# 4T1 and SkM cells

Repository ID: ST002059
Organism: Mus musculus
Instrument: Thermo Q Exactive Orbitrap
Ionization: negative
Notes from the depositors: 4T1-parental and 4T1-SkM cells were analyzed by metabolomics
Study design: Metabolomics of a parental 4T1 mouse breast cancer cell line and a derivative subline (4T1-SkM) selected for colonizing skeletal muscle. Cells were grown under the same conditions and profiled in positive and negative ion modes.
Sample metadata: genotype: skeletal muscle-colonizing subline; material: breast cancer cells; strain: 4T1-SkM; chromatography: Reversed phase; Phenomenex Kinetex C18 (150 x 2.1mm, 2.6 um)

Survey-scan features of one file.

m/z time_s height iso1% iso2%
132.056 143 2.7e4 - -
92.927 143 1.6e4 - -
171.067 143 1.4e4 - -
82.028 143 1.2e4 - -
110.035 143 1.2e4 - -
138.066 143 1.1e4 - -
513.238 143 7.1e3 - -
481.302 143 6.5e3 - -
509.261 143 6.4e3 - -
96.055 143 6.0e3 - -
164.046 143 5.4e3 - -
330.291 143 5.3e3 - -
393.297 143 4.3e3 - -
121.039 143 4.2e3 - -
159.941 143 4.0e3 - -
122.023 143 3.3e3 - -
165.077 143 3.2e3 - -
141.066 143 2.8e3 - -
208.109 143 2.7e3 - -
201.957 143 2.3e3 - -
239.059 143 3.9e4 - -
361.260 143 2.5e4 - -
347.244 143 2.1e4 - -
408.268 143 1.7e4 - -
165.040 143 1.1e4 - -
409.254 143 9.4e3 - -
701.540 143 8.4e3 60 -
771.518 143 6.4e3 - -
780.519 143 6.4e3 - -
641.572 143 6.2e3 49 -
180.923 143 5.4e3 - -
431.320 143 4.2e3 - -
447.334 143 3.9e3 - -
389.522 143 3.7e3 - -
116.070 143 3.6e3 - -
671.351 143 3.1e3 - -
84.008 143 2.6e3 - -
301.217 144 4.7e4 - -
373.278 144 2.8e4 - -
271.228 144 1.1e4 - -
125.899 144 1.1e4 - -
712.492 144 4.6e3 - -
113.988 144 3.0e3 - -
108.995 144 8.3e4 - -
403.325 144 4.6e4 - -
126.904 144 4.5e4 - -
387.294 144 3.8e4 29 -
118.931 144 3.5e4 - -
533.352 144 2.5e4 - -
449.295 144 2.4e4 - -
347.262 144 2.0e4 - -
465.307 144 1.9e4 - -
597.368 144 1.7e4 42 -
611.383 144 1.6e4 - -
521.391 144 1.3e4 46 -
99.924 144 1.2e4 - -
527.253 144 1.1e4 - -
611.329 144 9.7e3 58 -
585.529 144 9.0e3 - -
537.384 144 5.9e3 - -
495.300 144 5.9e3 - -
539.326 144 5.6e3 - -
820.562 144 3.8e3 - -
411.251 144 3.7e3 - -
80.915 144 3.6e3 - -
78.917 144 3.5e3 - -
309.175 144 3.3e3 - -
876.506 144 3.3e3 - -
535.350 144 3.3e3 - -
144.041 144 3.2e3 - -
405.287 144 3.0e3 - -
282.252 144 3.0e3 - -
459.327 144 2.8e3 - -
148.952 144 2.7e3 - -
442.265 144 2.6e3 - -
99.007 144 2.5e3 - -
139.998 144 1.8e3 - -
413.246 145 4.2e4 - -
90.008 145 3.0e4 - -
93.008 145 2.0e4 - -
108.019 145 1.7e4 - -
124.014 145 7.0e3 - -
138.030 145 4.3e3 - -
157.991 145 3.9e3 - -
158.911 145 3.8e3 - -
222.120 145 2.5e3 - -
387.275 145 3.3e4 22 -
373.260 145 3.3e4 29 -
213.186 146 5.5e4 17 -
543.482 146 9.1e3 - -
147.945 146 2.8e3 - -
671.268 146 5.7e4 33 35
753.227 146 1.8e4 - -
187.097 146 5.5e3 - -
535.274 146 3.4e3 - -
332.175 146 3.3e3 - -
204.124 147 5.5e3 - -
105.044 147 4.4e3 - -
586.531 147 4.1e3 - -
100.959 147 4.0e3 - -
525.310 147 3.7e3 - -
156.066 147 3.2e3 - -
389.097 147 2.9e3 - -
563.249 147 2.3e3 - -
113.023 147 1.9e3 - -
413.291 148 3.0e4 - -
399.275 148 2.7e4 - -
251.202 148 2.6e4 - -
130.991 148 4.4e3 - -
164.034 148 4.3e3 - -
217.853 148 3.0e3 - -
129.975 148 2.3e3 - -
171.102 148 1.6e4 - -
277.217 148 1.5e4 - -
172.097 148 3.1e3 - -
239.201 149 1.2e4 - -
171.019 149 3.7e3 - -
409.272 149 2.8e3 - -
248.080 149 3.9e4 37 -
241.072 149 9.4e3 - -
227.793 149 4.2e3 - -
162.981 149 3.9e3 - -
417.304 149 3.8e3 - -
103.002 149 3.8e3 - -
129.030 149 2.1e3 - -
118.931 150 3.1e4 - -
71.012 150 6.7e3 - -
91.002 150 6.0e3 - -
764.523 150 4.7e3 - -
201.088 150 4.5e3 - -
431.320 150 4.2e3 - -
144.040 150 4.1e3 - -
78.917 150 4.0e3 - -
95.552 150 3.8e3 - -
379.243 150 3.6e3 - -
226.801 150 3.4e3 - -
182.920 150 3.4e3 - -
151.039 150 3.3e3 - -
93.000 150 2.9e3 - -
248.973 150 2.7e3 - -
598.982 150 2.3e3 - -
80.973 150 2.1e3 - -
405.288 150 2.1e3 - -
311.296 150 1.7e4 - -
299.259 150 1.1e4 - -
131.070 150 5.2e3 - -
100.003 150 3.9e3 - -
179.055 150 2.8e3 - -
149.060 150 2.7e3 - -
572.407 150 2.1e3 - -
425.291 151 2.8e4 27 -
132.056 151 1.9e4 - -
99.924 151 1.3e4 - -
116.070 151 3.4e3 - -
134.071 151 3.2e3 - -
87.044 151 2.9e3 - -
72.008 151 2.8e3 - -
130.050 151 2.0e3 - -
107.035 151 3.9e4 - -
439.306 151 2.3e4 - -
92.024 151 2.2e4 - -
91.029 151 1.7e4 - -
138.066 151 9.0e3 - -
115.002 151 3.6e3 - -
411.251 151 2.5e3 - -
116.962 151 2.1e3 - -
118.931 152 3.5e4 - -
125.899 152 1.3e4 - -
337.311 152 5.7e3 - -
166.017 152 4.3e3 - -
127.050 152 3.8e3 - -
145.086 152 3.6e3 - -
171.011 152 3.4e3 - -
870.623 152 3.4e3 - -
181.036 152 3.2e3 - -
132.922 152 2.7e3 - -
455.276 152 7.0e3 - -
249.078 152 3.3e3 - -
144.019 152 2.9e3 - -
339.210 153 9.1e3 - -
856.606 153 3.5e3 - -
240.077 153 2.7e3 - -
155.081 153 2.6e3 - -
389.520 153 2.5e3 - -
633.529 153 4.7e4 43 -
485.271 153 3.5e3 - -
282.208 153 3.0e3 - -
332.175 153 2.7e3 - -
266.152 153 2.6e3 - -
883.535 154 8.1e4 50 19
857.519 154 6.3e4 55 -
118.931 154 3.2e4 - -
273.207 154 2.0e4 - -
148.905 154 3.5e3 - -
877.511 154 3.1e3 - -
462.350 154 2.0e3 - -
329.249 154 9.1e4 24 -
341.270 154 2.5e4 24 -
129.018 154 3.2e3 - -
147.945 154 2.9e3 - -
